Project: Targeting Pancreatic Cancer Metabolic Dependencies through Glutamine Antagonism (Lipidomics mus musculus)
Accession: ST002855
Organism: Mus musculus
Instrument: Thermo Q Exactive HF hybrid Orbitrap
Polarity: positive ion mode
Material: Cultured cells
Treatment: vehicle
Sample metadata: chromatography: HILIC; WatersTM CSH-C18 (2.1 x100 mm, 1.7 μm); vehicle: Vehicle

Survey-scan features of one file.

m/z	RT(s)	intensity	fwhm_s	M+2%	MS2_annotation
725.230	878	1.3e6	10	39
780.590	878	4.9e5	5	-
558.509	878	4.2e5	6	-
758.606	878	3.4e5	8	-
563.465	878	3.0e5	6	-
776.557	878	2.4e5	9	-
536.165	878	2.3e5	89	-
788.616	880	2.1e7	6	13	PC 36:1, C44H86NO8P [M+H]+
814.631	880	4.3e6	6	13	PC 38:2, C46H88NO8P [M+H]+
810.598	880	3.0e6	6	13
846.669	880	1.2e6	6	13
836.613	880	6.0e5	6	-
872.685	880	2.1e5	6	-
811.668	882	3.8e6	6	14
833.650	882	9.8e5	6	14
770.569	882	7.2e5	5	-
895.575	882	3.5e5	8	17
549.488	882	3.4e5	6	-
734.605	882	3.0e5	5	-
785.653	883	2.8e6	6	13
584.525	883	1.9e6	6	9	DG 32:1, C35H66O5 [M+NH4]+
589.480	883	9.7e5	6	-
807.635	883	7.9e5	6	15
798.637	885	6.5e5	17	15
822.658	885	3.2e5	5	89
610.541	886	2.0e6	5	8
615.496	886	1.1e6	5	9
760.621	886	1.1e6	8	12
651.567	886	2.9e5	5	-
840.647	889	2.7e5	8	16
746.570	891	7.3e6	6	11
538.519	891	6.4e6	6	7
596.573	891	5.6e6	6	8
768.551	891	1.5e6	6	9
625.624	891	1.1e6	6	-
560.501	891	1.0e6	6	-
639.640	891	7.5e5	6	-
790.533	891	5.0e5	6	11
787.668	891	3.8e5	6	9
772.585	891	2.7e5	6	13
754.574	891	2.7e5	7	-
716.559	891	2.3e5	7	-
624.236	893	2.5e6	10	33
761.653	893	2.4e5	6	-
778.617	893	2.1e5	7	-
636.556	894	2.5e5	7	-
813.684	896	2.8e5	12	11
799.669	897	9.3e5	5	14
821.651	897	2.5e5	5	-
756.590	898	4.9e5	7	12
781.678	898	4.4e5	5	-
798.637	898	4.2e5	7	-
718.575	898	2.4e5	5	12
772.622	899	1.6e6	7	-	PC O-36:2, C44H86NO7P [M+H]+
794.603	899	2.6e5	7	-
773.653	899	2.6e5	5	-
802.632	899	2.2e5	14	-
605.585	902	1.2e6	5	8
610.540	902	7.4e5	5	8
754.575	902	3.4e5	5	-
748.622	903	2.3e6	5	12	PC O-34:0, C42H86NO7P [M+H]+
770.604	903	3.4e5	5	-
800.653	905	9.9e5	12	14
565.566	905	4.9e5	7	9
623.620	905	4.9e5	7	8
774.637	906	6.6e6	8	12	PC O-36:1, C44H88NO7P [M+H]+
796.619	906	1.0e6	8	9
644.561	906	3.1e5	5	-
649.517	906	2.7e5	5	-
782.605	906	2.5e5	7	16
756.590	909	3.6e5	7	-
465.428	910	2.1e5	90	-
730.575	911	1.6e6	5	-
752.556	911	4.2e5	5	-
826.668	913	2.3e5	9	12
758.222	914	6.3e6	8	58
799.248	914	2.4e6	8	52
651.553	914	2.3e5	6	-
813.684	916	1.5e7	6	15	SM 42:2;O2, C47H93N2O6P [M+H]+
835.666	916	4.3e6	6	14
920.644	916	4.4e5	6	-
851.639	916	2.3e5	5	-
732.590	917	1.4e6	6	11
816.647	917	6.1e5	9	15
842.663	917	5.5e5	7	15
754.572	917	3.0e5	9	-
787.669	919	8.8e6	6	14
809.650	919	2.4e6	6	13
548.504	919	1.1e6	13	6
527.503	919	4.7e5	6	-
894.628	919	3.2e5	6	-
549.486	919	2.6e5	6	-
509.493	919	2.2e5	4	-
553.519	920	1.1e6	7	10
575.501	920	6.4e5	7	-
646.577	920	4.4e5	6	11
629.550	920	4.2e5	6	-
535.508	920	4.2e5	7	7
603.535	920	3.8e5	6	-
651.532	920	3.4e5	4	-
625.517	920	2.5e5	6	-
620.561	920	2.4e5	6	-
687.603	920	2.2e5	6	-
586.540	922	5.6e5	5	-
591.496	922	3.5e5	5	-
758.606	922	2.6e5	13	12
662.572	923	7.2e5	6	12
579.535	923	4.0e5	11	9
667.527	923	3.5e5	6	-
612.556	924	3.7e6	6	8
617.512	924	1.8e6	6	9
653.583	924	5.1e5	6	-
577.519	924	4.9e5	7	-
638.572	926	2.9e6	6	10	DG 36:2, C39H72O5 [M+NH4]+
643.527	926	1.5e6	6	8
679.599	926	4.3e5	6	10
698.255	927	2.8e6	7	45
739.282	927	3.8e5	7	48
601.517	927	2.6e5	12	6
832.663	929	1.2e6	5	14
810.681	929	9.6e5	5	17
815.700	930	1.7e6	6	14	SM 42:1;O2, C47H95N2O6P [M+H]+
550.628	930	1.3e6	11	9
837.682	930	4.8e5	6	-
806.648	931	1.8e6	6	13
784.666	931	1.7e6	6	14	HexCer 40:1;O2, C46H89NO8 [M+H]+
766.655	931	2.7e5	6	-
566.551	933	9.1e6	5	8
624.604	933	7.6e6	5	9
653.655	933	1.9e6	5	9
667.671	933	1.5e6	5	-
588.532	933	1.4e6	6	-
789.684	933	1.1e6	6	12
811.666	933	3.4e5	5	-
646.613	935	1.2e6	6	11
668.595	935	9.7e5	6	11
704.666	935	8.4e5	6	14
628.602	935	4.5e5	6	-
620.598	936	5.6e5	7	10
642.580	936	5.2e5	6	8
678.651	936	4.1e5	7	9
602.587	936	2.8e5	7	-
801.684	937	9.7e5	5	13
823.666	937	3.0e5	5	-
776.653	940	5.5e5	5	18
664.588	940	3.7e5	5	10
669.543	940	2.2e5	5	-
802.668	941	9.8e5	8	14
828.684	943	4.4e5	7	17
808.663	943	3.2e5	6	-
786.682	943	2.8e5	4	-
626.572	943	2.2e5	6	-
832.241	944	2.9e6	8	67
873.267	944	1.9e6	7	63
820.664	948	2.3e5	5	22
664.588	950	5.4e5	5	-
669.543	950	3.0e5	6	-
841.715	951	3.8e5	5	17
760.622	951	2.9e5	7	12
815.700	953	8.2e6	5	15	SM 42:1;O2, C47H95N2O6P [M+H]+
837.681	953	2.6e6	5	14
922.659	953	4.1e5	7	15
772.274	956	1.6e6	10	52
555.535	956	6.9e5	8	-
577.517	956	4.8e5	7	-
813.301	956	4.6e5	10	57
537.524	956	3.0e5	6	-
581.550	958	2.6e6	6	9
603.532	958	1.7e6	7	6
563.540	958	9.0e5	7	9
639.604	958	4.9e5	7	-
614.572	958	4.0e5	7	8
619.527	958	2.2e5	7	-
640.588	959	3.5e6	6	9	DG 36:1, C39H74O5 [M+NH4]+
645.543	959	1.6e6	6	9
607.566	959	7.4e5	6	10
681.614	959	5.3e5	6	-
629.548	959	5.0e5	7	-
598.577	959	4.7e5	8	8
666.603	959	4.1e5	10	9
605.551	959	3.6e5	6	-
624.593	959	3.2e5	10	7
665.619	959	2.2e5	7	-
589.555	959	2.1e5	6	-
785.619	961	2.4e5	7	-
834.679	963	2.1e6	6	15
812.697	963	2.0e6	6	17
794.686	963	2.9e5	6	-
648.629	965	3.1e6	6	10
706.682	965	2.1e6	6	12
670.611	965	2.0e6	6	10
630.618	965	1.2e6	6	6
817.715	965	7.0e5	6	15
594.582	966	3.8e6	5	9
652.635	966	3.4e6	5	10
622.613	966	1.5e6	5	10
906.259	966	1.1e6	9	-
907.260	966	9.9e5	7	43
680.666	966	9.9e5	5	-
947.285	966	8.9e5	10	71
681.687	966	8.1e5	5	-
604.603	966	7.1e5	5	-
695.702	966	7.0e5	5	-
616.564	966	4.4e5	5	-
644.595	968	1.0e6	5	-
804.684	972	2.3e5	5	15
830.700	973	2.1e5	8	14
650.645	976	5.8e5	5	11
672.627	976	3.2e5	5	8
708.698	976	2.6e5	5	-
846.293	978	8.7e5	9	65
624.629	978	4.2e5	5	-
887.319	978	4.0e5	9	67
814.671	980	1.2e6	7	19
819.626	980	5.5e5	5	17
855.697	980	3.1e5	5	-
636.629	982	2.2e5	5	-
843.732	984	2.7e5	5	-
980.279	985	4.0e5	7	86
1021.305	985	3.9e5	7	87
583.566	989	2.1e5	5	-
609.582	990	3.6e5	8	10
631.564	990	2.8e5	7	7
650.645	997	2.5e6	6	11
708.698	997	1.9e6	6	12
672.627	997	1.6e6	6	10
632.634	997	1.0e6	6	-
920.312	997	3.9e5	7	68
961.338	997	2.2e5	7	73
1055.299	1001	4.3e5	5	57
1095.324	1001	3.9e5	7	98
1054.298	1001	3.8e5	7	-
853.682	1005	2.5e6	5	21
812.656	1005	2.0e6	5	19
795.629	1005	5.2e5	5	18
817.610	1005	4.3e5	5	20
882.733	1005	2.6e5	5	-
652.661	1006	4.5e5	5	-
710.714	1006	2.1e5	5	-
1129.317	1016	7.0e5	5	61
1170.343	1016	6.6e5	5	62
1128.316	1016	6.1e5	5	-
1169.343	1016	5.7e5	5	-
491.260	1024	3.0e5	11	4
1202.335	1029	9.1e5	5	-
1243.362	1029	8.5e5	5	-
1276.353	1041	1.2e6	5	-
1317.380	1041	9.9e5	5	-
792.708	1045	5.8e5	7	16
833.734	1045	3.9e5	7	15
766.692	1045	2.9e5	5	13
818.723	1046	4.8e5	11	16
859.750	1046	3.4e5	9	17
1350.372	1052	1.3e6	5	-
1391.399	1052	9.8e5	5	-
894.755	1052	2.5e5	5	-
920.770	1052	2.3e5	7	-
896.770	1061	2.2e5	7	-
870.755	1061	2.1e5	11	-
1424.391	1062	1.2e6	5	-
1465.417	1062	9.5e5	5	-
820.739	1065	2.3e6	7	17
861.765	1065	1.3e6	7	18
794.724	1065	1.1e6	7	17
835.750	1065	6.4e5	7	14
825.694	1065	2.9e5	7	17
846.755	1066	1.9e6	8	17	TG 50:3, C53H96O6 [M+NH4]+
887.781	1066	1.0e6	8	18
768.708	1066	2.5e5	7	16
890.817	1066	2.1e5	7	26
851.710	1066	2.0e5	8	18
872.770	1069	5.7e5	9	-
913.797	1069	3.2e5	9	21
1498.410	1072	1.1e6	5	-
1539.436	1072	8.2e5	5	-
948.801	1072	3.0e5	7	-
922.785	1072	2.9e5	5	-
898.786	1072	2.5e5	15	-
868.796	1072	2.0e5	5	-
860.770	1076	2.3e5	9	-
1572.429	1080	1.0e6	5	-
1613.455	1080	7.3e5	5	-
924.801	1080	2.7e5	7	-
880.775	1081	3.0e5	7	-
829.798	1084	8.2e6	6	16
848.770	1084	4.4e6	7	17	TG 50:2, C53H98O6 [M+NH4]+
870.825	1084	3.6e6	6	19
874.785	1084	3.6e6	7	19
889.796	1084	1.9e6	7	19
915.812	1084	1.6e6	7	23
899.876	1084	8.8e5	6	-
834.753	1084	7.9e5	6	15
913.892	1084	7.3e5	6	-
828.792	1084	5.2e5	6	-
853.725	1084	4.3e5	7	18
918.848	1084	4.0e5	7	26
879.741	1084	3.8e5	7	21
932.864	1084	3.7e5	6	19
944.863	1084	3.2e5	6	26
958.879	1084	2.8e5	7	28
869.819	1084	2.6e5	6	-
822.755	1086	1.6e6	6	18	TG 48:1, C51H96O6 [M+NH4]+
863.781	1086	7.4e5	7	17
796.739	1086	4.5e5	6	16
837.765	1086	2.0e5	6	-
900.801	1087	8.7e5	8	20
941.828	1087	3.6e5	8	23
882.791	1087	2.9e5	8	19
1647.448	1088	1.2e6	6	-
1688.474	1088	8.7e5	6	-
1646.447	1088	7.5e5	6	-
1687.473	1088	5.0e5	6	-
896.828	1088	3.8e5	5	-
856.775	1088	2.5e5	7	18
862.786	1092	4.3e5	6	-
888.801	1092	2.9e5	6	-
806.760	1094	7.6e5	7	16
780.744	1094	4.7e5	7	16
847.786	1094	4.3e5	7	17
821.771	1094	2.8e5	7	14
836.770	1094	2.3e5	8	-
1721.467	1095	1.1e6	5	-
1720.467	1095	6.1e5	5	-
1761.493	1095	4.6e5	5	-
832.775	1095	4.5e5	9	17
873.802	1095	2.2e5	9	-
908.806	1098	4.0e5	6	-
949.833	1098	2.4e5	6	-
876.802	1101	4.3e6	5	20	TG 52:2, C55H102O6 [M+NH4]+
902.817	1101	3.5e6	7	20	TG 54:3, C57H104O6 [M+NH4]+
850.786	1101	1.7e6	7	20
917.828	1101	1.6e6	5	21
943.843	1101	1.3e6	7	23
1836.512	1101	6.8e5	5	-
891.812	1101	6.2e5	7	19
1794.485	1101	5.3e5	5	-
907.772	1101	4.2e5	7	17
881.757	1101	4.1e5	5	27
1835.511	1101	3.8e5	5	-
946.879	1101	3.3e5	5	25
960.895	1101	2.9e5	5	23
972.895	1101	2.5e5	7	23
986.911	1101	2.1e5	5	24
369.351	1103	8.7e5	7	-
824.770	1103	5.4e5	5	17
640.603	1103	2.7e5	5	-
928.832	1103	2.5e5	8	25
910.822	1104	4.6e5	6	21
666.618	1104	2.7e5	6	-
951.848	1104	2.3e5	6	24
884.806	1106	3.6e5	8	-
924.859	1106	3.1e5	5	-
1868.504	1108	3.3e5	5	-
1909.531	1108	2.4e5	5	-
834.791	1111	1.7e6	6	19	C53H104NO5+
808.776	1111	1.0e6	6	17
875.817	1111	8.7e5	6	20
860.807	1111	6.7e5	9	19
901.833	1111	3.4e5	9	20
839.746	1111	2.3e5	6	19
904.869	1111	2.2e5	6	21
535.508	1111	2.0e5	6	-
849.802	1112	4.9e5	6	18
1942.523	1113	2.2e5	5	-
930.849	1116	5.0e5	6	21
904.833	1117	1.2e6	6	21
945.859	1117	4.3e5	5	18
878.817	1119	5.9e5	5	22
848.807	1119	2.1e5	6	-
852.802	1120	2.2e5	6	17
369.351	1122	7.2e6	5	4	C27H45+
675.678	1122	3.1e6	5	11
680.633	1122	7.0e5	5	10
716.705	1122	5.2e5	5	-
668.635	1124	7.4e5	5	12
673.590	1124	2.3e5	5	-
888.838	1125	5.5e5	7	21
929.864	1125	2.3e5	7	21
862.822	1127	1.8e6	5	21
903.849	1127	7.4e5	5	21
563.540	1127	3.0e5	7	-
867.777	1127	2.6e5	5	21
836.807	1128	1.0e6	5	18
877.833	1128	4.2e5	5	21
890.855	1140	2.5e5	13	19
537.879	1145	5.0e5	9	4
478.866	1145	3.2e5	8	16
555.890	1145	2.2e5	9	4
448.892	1169	2.6e5	15	-
360.839	1171	7.2e5	11	11
391.821	1171	2.7e5	12	30
506.770	1171	2.1e5	11	34
492.754	1171	2.1e5	11	29
405.837	1172	2.9e5	12	31
462.908	1175	2.6e5	15	22
373.270	1189	2.3e5	5	-
